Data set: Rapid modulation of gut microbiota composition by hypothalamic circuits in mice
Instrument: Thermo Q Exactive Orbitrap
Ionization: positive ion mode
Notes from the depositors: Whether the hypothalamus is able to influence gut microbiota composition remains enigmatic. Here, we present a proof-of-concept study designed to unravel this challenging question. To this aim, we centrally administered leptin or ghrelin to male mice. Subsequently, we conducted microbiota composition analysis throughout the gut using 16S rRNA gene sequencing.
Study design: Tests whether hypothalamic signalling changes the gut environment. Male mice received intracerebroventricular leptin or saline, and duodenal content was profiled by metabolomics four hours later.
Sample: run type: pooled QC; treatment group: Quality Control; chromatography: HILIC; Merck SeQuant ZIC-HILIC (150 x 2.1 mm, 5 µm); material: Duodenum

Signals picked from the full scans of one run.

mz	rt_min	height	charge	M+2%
146.0810	10.33	8.8e5	1	-
334.1393	10.33	3.6e5	-	-
104.0737	10.33	2.9e5	-	-
116.1068	10.33	2.9e5	-	-
247.1284	10.33	2.6e5	-	-
171.1491	10.33	2.4e5	-	-
515.2814	10.33	2.3e5	-	-
104.0421	10.33	2.1e5	-	-
318.1651	10.33	1.5e5	-	-
184.1330	10.33	1.1e5	-	-
103.0542	10.33	9.8e4	-	-
136.0870	10.33	7.1e4	-	-
787.6028	10.33	6.2e4	-	-
172.0966	10.33	6.2e4	-	-
108.0681	10.39	6.5e5	-	-
373.2074	10.39	2.0e5	-	-
79.0417	10.39	2.0e5	-	-
212.0949	10.39	1.4e5	-	-
454.2654	10.39	1.1e5	-	-
130.0610	10.39	1.0e5	-	-
133.1077	10.39	1.0e5	-	-
166.0789	10.39	9.9e4	-	-
160.1332	10.39	9.6e4	-	-
142.1105	10.39	9.3e4	-	-
353.3239	10.39	9.2e4	-	-
220.1176	10.39	4.8e4	-	-
175.1076	10.44	1.2e6	-	-
122.0270	10.44	7.1e5	-	-
106.0863	10.44	4.8e5	-	-
134.0812	10.44	3.6e5	-	-
221.1695	10.44	2.8e5	-	-
320.1810	10.44	2.5e5	-	-
147.0785	10.44	2.4e5	-	-
164.0916	10.44	2.0e5	-	-
81.9873	10.44	1.8e5	-	-
442.2892	10.44	9.1e4	-	-
105.0697	10.44	7.4e4	-	-
354.3364	10.44	6.9e4	-	-
267.1335	10.50	1.1e6	-	-
311.0726	10.50	1.1e6	-	-
219.0798	10.50	6.0e5	-	-
357.2489	10.50	5.0e5	-	-
127.0502	10.50	4.5e5	-	-
616.3292	10.50	1.4e5	-	-
126.0340	10.50	1.3e5	-	-
256.1747	10.50	9.0e4	-	-
357.2129	10.50	8.5e4	-	-
107.0603	10.50	5.9e4	-	-
67.0418	10.55	7.1e5	-	-
60.0809	10.55	3.6e5	-	-
128.1263	10.55	3.4e5	-	-
432.2448	10.55	1.7e5	-	-
100.1118	10.55	1.5e5	-	-
152.0649	10.55	1.4e5	-	-
93.0447	10.55	1.3e5	-	-
348.1759	10.55	9.5e4	-	-
154.0860	10.55	9.5e4	-	-
329.3237	10.55	9.4e4	-	-
103.0390	10.60	1.3e6	-	-
246.1445	10.60	1.1e6	-	-
184.0941	10.60	9.8e5	-	-
260.1600	10.60	7.6e5	-	-
162.1010	10.60	7.6e5	-	-
94.0525	10.60	6.9e5	1	12
303.1661	10.60	5.7e5	-	-
144.0653	10.60	4.8e5	-	-
66.0340	10.60	3.5e5	-	-
276.1549	10.60	3.3e5	-	-
520.5083	10.60	2.8e5	-	-
323.2174	10.60	2.4e5	-	-
194.1175	10.60	2.3e5	-	-
131.1623	10.60	1.8e5	-	-
331.1968	10.60	1.8e5	-	-
168.0909	10.60	1.5e5	-	-
195.1227	10.60	1.4e5	-	-
156.1384	10.60	1.3e5	-	-
155.1181	10.60	1.3e5	-	-
82.0526	10.60	1.1e5	-	-
152.1073	10.60	1.0e5	-	-
344.2272	10.60	9.5e4	-	-
85.0671	10.60	8.8e4	-	-
153.0659	10.60	8.7e4	-	-
141.1024	10.60	7.8e4	-	-
162.0556	10.65	9.8e5	-	-
157.1089	10.65	1.5e5	-	-
361.2076	10.65	1.4e5	-	-
145.1336	10.65	1.1e5	-	-
284.1603	10.65	9.6e4	-	-
444.2446	10.65	7.3e4	-	-
243.1826	10.70	4.9e5	2	-
205.1183	10.70	4.7e5	-	-
176.1282	10.70	2.5e5	-	-
117.0677	10.70	8.4e4	-	-
63.0573	10.76	2.1e5	-	-
81.0422	10.76	1.6e5	-	-
62.0471	10.76	1.5e5	-	-
116.0371	10.76	5.9e4	-	-
79.9702	10.81	4.3e5	-	-
156.0422	10.81	3.8e5	-	-
79.9861	10.81	3.3e5	-	-
190.9119	10.81	2.2e5	-	-
274.8731	10.81	1.4e5	-	-
79.9943	10.81	1.2e5	-	-
233.0785	10.81	1.1e5	-	-
79.9967	10.81	8.6e4	-	-
354.3363	10.81	7.6e4	-	-
80.9867	10.86	6.6e5	-	-
106.9506	10.86	1.5e5	-	-
112.8957	10.86	1.2e5	-	-
121.0163	10.86	1.2e5	-	-
192.1018	10.86	1.1e5	-	-
140.0471	10.86	8.7e4	-	-
102.1277	10.86	5.1e4	-	-
80.0093	10.92	3.5e5	-	-
148.0038	10.97	8.6e5	-	-
310.1758	10.97	8.4e5	1	-
157.0971	10.97	4.4e5	-	-
185.9597	10.97	2.6e5	-	-
103.0866	10.97	2.0e5	-	-
122.0964	11.03	1.2e6	1	-
74.0601	11.03	1.1e6	-	-
88.1121	11.03	9.8e5	-	-
116.1069	11.03	9.1e5	-	-
121.0647	11.03	7.4e5	-	-
88.0757	11.03	7.1e5	-	-
141.0658	11.03	6.2e5	-	-
87.0440	11.03	4.8e5	-	-
150.0760	11.03	3.5e5	-	-
146.1652	11.03	3.4e5	-	-
83.0493	11.03	2.7e5	-	-
132.1064	11.03	2.5e5	-	-
96.0444	11.03	2.5e5	-	-
152.0221	11.03	2.4e5	-	-
69.0448	11.03	2.3e5	-	-
110.0600	11.03	2.2e5	-	-
112.0757	11.03	2.2e5	-	-
106.0685	11.03	1.9e5	-	-
131.1203	11.03	1.4e5	-	-
172.0966	11.03	1.4e5	-	-
189.0522	11.03	1.3e5	-	-
102.0662	11.03	1.2e5	-	-
143.0814	11.03	1.2e5	-	-
180.1017	11.03	1.2e5	-	-
131.1181	11.03	1.2e5	-	-
533.3248	11.03	1.1e5	-	-
81.0336	11.03	1.1e5	-	-
216.1230	11.03	1.1e5	-	-
125.1074	11.03	9.6e4	-	-
100.1120	11.03	9.6e4	-	-
75.0553	11.03	7.1e4	-	-
140.0816	11.03	6.5e4	-	-
148.0602	11.03	6.2e4	-	-
145.9853	11.03	4.8e4	-	-
190.1265	11.03	4.7e4	-	-
169.0971	11.03	4.5e4	-	-
162.0760	11.08	1.1e6	-	-
245.1857	11.08	5.5e5	-	-
215.1389	11.08	4.6e5	-	-
147.1128	11.08	2.9e5	-	-
402.2342	11.08	2.8e5	-	-
347.1919	11.08	2.4e5	-	-
157.1084	11.08	2.1e5	-	-
432.2450	11.08	1.6e5	-	-
131.0897	11.08	1.3e5	-	-
175.1103	11.08	1.2e5	-	-
233.1493	11.08	5.3e4	-	-
213.1232	11.14	8.9e5	-	-
117.0658	11.14	6.4e5	-	-
76.0393	11.14	4.6e5	-	-
188.1029	11.14	3.4e5	-	-
219.1337	11.14	2.9e5	-	-
333.1765	11.14	2.9e5	-	-
502.2617	11.14	2.4e5	-	-
758.5684	11.14	1.6e5	-	-
786.5995	11.14	1.4e5	-	-
98.0600	11.14	1.2e5	-	-
184.0732	11.14	1.0e5	-	-
165.0887	11.14	8.0e4	-	-
168.1229	11.14	5.9e4	-	-
90.0324	11.19	9.8e5	-	-
90.0775	11.19	9.0e5	-	-
90.0595	11.19	8.4e5	-	-
93.0587	11.19	4.2e5	-	-
124.0726	11.19	3.0e5	-	-
78.0672	11.19	2.1e5	-	-
83.0402	11.19	1.9e5	-	-
144.0808	11.19	1.5e5	-	-
164.0916	11.24	5.6e5	-	-
180.0865	11.24	4.4e5	-	-
147.0782	11.24	3.8e5	-	-
120.0697	11.24	3.0e5	-	-
125.0711	11.24	2.5e5	-	-
147.1152	11.24	1.9e5	-	-
128.0818	11.24	1.7e5	-	-
139.0947	11.24	1.6e5	-	-
120.0299	11.24	1.5e5	-	-
521.5115	11.24	1.4e5	-	-
195.1227	11.24	1.4e5	-	-
161.1073	11.24	1.3e5	-	-
92.0368	11.24	1.3e5	-	-
75.0568	11.24	1.1e5	-	-
129.0738	11.24	1.0e5	-	-
418.2297	11.24	7.8e4	-	-
109.0760	11.24	7.4e4	-	-
264.1428	11.29	1.2e6	-	-
90.0582	11.29	9.7e5	-	-
87.0785	11.29	8.9e5	-	-
72.0552	11.29	8.0e5	-	-
115.0695	11.29	7.4e5	-	-
285.1277	11.29	6.9e5	-	-
115.0503	11.29	2.2e5	-	-
116.0741	11.29	1.9e5	-	-
160.0967	11.29	1.7e5	-	-
92.0023	11.29	1.5e5	-	-
205.0971	11.29	1.1e5	-	-
103.9552	11.29	9.4e4	-	-
81.0252	11.29	7.5e4	-	-
81.0644	11.29	6.3e4	-	-
132.0660	11.35	7.0e5	-	-
67.0418	11.35	6.4e5	-	-
175.1073	11.35	4.3e5	-	-
245.1354	11.35	2.9e5	-	-
111.0916	11.35	2.8e5	-	-
407.2282	11.35	2.4e5	-	-
127.0865	11.35	2.0e5	-	-
249.1555	11.35	1.5e5	-	-
112.0505	11.35	1.2e5	-	-
372.3104	11.35	8.7e4	-	-
317.1814	11.35	8.5e4	-	-
201.1232	11.35	6.7e4	-	-
205.1182	11.40	4.5e5	-	-
197.0007	11.40	1.0e5	-	-
100.1120	11.40	8.3e4	-	-
184.9854	11.40	6.8e4	-	-
115.0632	11.45	4.3e5	-	-
112.0229	11.45	3.7e5	-	-
92.0165	11.45	2.7e5	-	-
61.0287	11.45	2.3e5	-	-
141.0658	11.45	1.2e5	-	-
155.0686	11.45	8.1e4	-	-
151.0964	11.45	7.8e4	-	-
182.0302	11.45	6.6e4	-	-
158.0679	11.45	6.5e4	-	-
142.0864	11.45	6.2e4	-	-
129.0916	11.45	5.2e4	-	-
154.0862	11.45	4.1e4	-	-
192.0242	11.51	6.9e5	-	-
122.0634	11.51	5.7e5	-	-
84.0441	11.51	4.8e5	-	-
227.1250	11.51	3.2e5	-	-
204.1342	11.51	1.1e5	-	-
270.1445	11.51	1.1e5	-	-
184.0733	11.51	6.2e4	-	-
157.1084	11.51	4.9e4	-	-
129.0658	11.56	1.1e6	-	-
243.1827	11.56	5.8e5	2	-
485.3586	11.56	2.7e5	-	-
171.0763	11.56	2.3e5	-	-
188.1281	11.56	1.9e5	-	-
122.0270	11.56	9.6e4	-	-
262.1394	11.56	8.7e4	-	-
118.0652	11.56	6.7e4	-	-
97.0397	11.56	5.8e4	-	-
179.0637	11.56	4.4e4	-	-
90.9757	11.61	1.1e6	-	-
348.0700	11.61	7.7e5	-	-
122.0713	11.61	5.0e5	-	-
144.0477	11.61	1.6e5	-	-
352.0547	11.67	1.2e6	-	-
374.0366	11.67	9.4e5	-	-
510.0122	11.67	3.0e5	-	-
214.0061	11.67	2.4e5	-	-
281.9934	11.67	2.0e5	-	-
392.0338	11.67	2.0e5	-	-
122.0580	11.67	5.0e4	-	-
116.0818	11.67	3.7e4	-	-
106.0394	11.72	6.3e5	-	-
64.0178	11.72	5.9e5	-	-
104.9924	11.72	5.7e5	-	-
65.0130	11.72	5.5e5	-	-
105.0387	11.72	4.8e5	-	-
105.0453	11.72	4.4e5	-	-
134.0188	11.72	3.0e5	-	-
105.0135	11.72	2.2e5	-	-
82.0264	11.72	1.7e5	-	-
64.0194	11.72	1.2e5	-	-
780.3256	11.72	6.0e4	-	-
73.0842	11.72	3.8e4	-	-
231.1702	11.78	8.6e5	-	-
230.0956	11.78	5.7e5	-	-
105.0471	11.78	2.4e5	-	-
105.0704	11.78	1.4e5	-	-
217.1046	11.78	8.8e4	-	-
105.0493	11.78	7.4e4	-	-
176.0659	11.78	6.5e4	-	-
132.1131	11.78	6.2e4	-	-
62.0603	11.83	6.4e5	-	-
177.1022	11.83	4.0e5	-	-
114.0695	11.83	3.9e5	-	-
160.0757	11.83	2.8e5	-	-
64.0130	11.83	1.7e5	-	-
369.0069	11.83	1.6e5	-	-
105.0380	11.83	1.4e5	-	-
114.0599	11.83	1.4e5	-	-
347.0248	11.83	1.1e5	-	-
243.9414	11.83	8.5e4	-	-
81.0336	11.83	8.1e4	-	-
114.0740	11.83	7.6e4	-	-
177.0746	11.83	5.2e4	-	-
117.0658	11.88	6.9e5	-	-
115.0632	11.88	6.9e5	-	-
83.0578	11.88	4.8e5	-	-
169.0583	11.88	2.1e5	-	-
178.9926	11.88	1.1e5	-	-
325.0427	11.88	9.6e4	-	-
183.1128	11.88	8.0e4	-	-
354.3363	11.88	7.6e4	-	-
109.0761	11.94	4.7e4	-	-
440.3364	11.94	3.9e4	-	-
141.1134	11.99	1.0e6	-	-
191.1025	11.99	3.5e5	-	-
166.0532	11.99	3.0e5	-	-
218.0010	11.99	2.2e5	-	-
77.0364	11.99	1.4e5	-	-
245.0118	11.99	1.3e5	-	-
89.1073	11.99	2.9e4	-	-
91.0290	11.99	2.6e4	-	-
177.0246	12.04	1.1e6	-	-
150.0137	12.04	8.8e5	-	-
88.0393	12.04	4.1e5	-	-
114.0704	12.04	4.0e5	-	-
87.0553	12.04	1.5e5	-	-
116.0341	12.04	1.4e5	-	-
152.0220	12.04	1.0e5	-	-
140.0681	12.04	7.1e4	-	-
97.0760	12.04	6.9e4	-	-
347.1922	12.04	6.3e4	-	-
349.0734	12.04	5.7e4	-	-
126.0218	12.04	5.4e4	-	-
123.0917	12.04	5.1e4	-	-
119.0815	12.04	3.2e4	-	-
276.9962	12.10	2.8e5	-	-
173.0209	12.10	2.0e5	-	-
203.1025	12.10	2.0e5	-	-
216.9847	12.10	1.5e5	-	-
132.1079	12.10	6.5e4	-	-
327.1655	12.10	4.0e4	-	-
138.0662	12.10	4.0e4	-	-
149.0638	12.10	2.8e4	-	-
107.0653	12.10	2.7e4	-	-
139.0552	12.15	5.7e5	-	-
178.0086	12.15	2.6e5	-	-
114.0996	12.15	1.0e5	-	-
114.0347	12.15	7.9e4	-	-
183.0191	12.15	5.7e4	-	-
146.0600	12.15	4.0e4	-	-
115.0502	12.15	3.6e4	-	-
114.0806	12.15	3.3e4	-	-
244.1290	12.20	2.0e5	-	-
120.1018	12.20	1.6e5	-	-
150.0759	12.20	1.5e5	-	-
568.2908	12.20	1.3e5	-	-
74.0714	12.20	8.9e4	-	-
175.1103	12.20	7.9e4	-	-
245.9959	12.20	7.4e4	-	-
132.0975	12.20	6.7e4	-	-
75.0756	12.20	5.2e4	-	-
124.0754	12.20	4.8e4	-	-
262.9859	12.20	3.9e4	-	-
759.5711	12.20	3.0e4	-	-
132.0615	12.20	2.9e4	-	-
130.0975	12.26	3.6e5	-	-
221.1132	12.26	2.3e5	-	-
137.0514	12.26	6.7e4	-	-
90.0323	12.26	4.3e4	-	-
81.0259	12.26	3.8e4	-	-
122.0599	12.26	2.6e4	-	-
142.0862	12.31	4.6e4	-	-
140.0705	12.31	3.9e4	-	-
137.0458	12.36	1.2e6	-	-
130.0863	12.36	1.1e6	-	-
104.0706	12.36	1.1e6	1	4
62.0603	12.36	8.3e5	-	-
61.0287	12.36	2.6e5	-	-
75.0571	12.36	2.5e5	-	-
204.0978	12.36	2.4e5	-	-
319.1608	12.36	2.4e5	-	-
121.0760	12.36	1.8e5	-	-
75.0634	12.36	1.3e5	-	-
73.0761	12.36	1.3e5	-	-
249.1076	12.36	1.3e5	-	-
89.0708	12.36	1.1e5	-	-
114.1276	12.36	9.8e4	-	-
78.0459	12.36	9.6e4	-	-
485.3579	12.36	8.5e4	-	-
407.2651	12.36	6.8e4	-	-
155.0814	12.36	6.4e4	-	-
180.1019	12.36	6.1e4	-	-
142.0611	12.36	5.9e4	-	-
190.1073	12.36	5.7e4	-	-
